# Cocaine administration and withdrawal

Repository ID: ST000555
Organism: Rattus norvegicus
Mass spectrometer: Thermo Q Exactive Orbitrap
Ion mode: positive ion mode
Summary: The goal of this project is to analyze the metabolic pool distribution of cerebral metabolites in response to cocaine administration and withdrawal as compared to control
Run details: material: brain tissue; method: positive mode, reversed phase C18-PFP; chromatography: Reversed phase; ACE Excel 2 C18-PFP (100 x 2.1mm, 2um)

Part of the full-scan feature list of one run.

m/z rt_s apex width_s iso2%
842.7 361 2.3e4 2 -
767.0 361 2.3e4 7 -
531.0 361 2.2e4 4 -
771.2 361 2.2e4 4 -
274.1 361 4.6e4 11 -
312.2 361 4.4e4 4 -
424.9 361 3.4e4 6 -
313.1 361 4.9e4 4 -
781.1 361 3.7e4 6 -
302.2 361 3.7e4 6 -
614.2 361 3.2e4 2 -
782.1 361 3.2e4 3 -
227.1 361 2.9e4 2 -
878.6 361 2.9e4 2 -
423.2 361 2.7e4 4 -
575.0 361 2.6e4 3 -
304.9 361 2.6e4 6 -
425.8 361 2.4e4 5 -
579.4 361 2.4e4 11 -
756.7 361 2.3e4 4 -
334.7 362 8.7e4 4 -
242.9 362 4.1e4 4 -
273.0 362 3.9e4 6 -
316.8 362 3.5e4 5 -
232.1 362 3.4e4 5 -
315.8 362 3.3e4 5 -
192.1 362 3.3e4 5 -
191.2 362 3.2e4 9 -
309.0 362 2.9e4 4 -
938.3 362 2.9e4 2 -
537.4 362 2.8e4 4 -
612.4 362 2.6e4 4 -
540.3 362 2.5e4 18 -
357.0 362 2.3e4 5 -
322.0 362 2.2e4 7 -
179.1 362 2.1e4 6 -
268.3 362 9.9e4 3 -
262.9 362 9.2e4 3 -
274.8 362 8.7e4 3 -
314.6 362 8.3e4 8 -
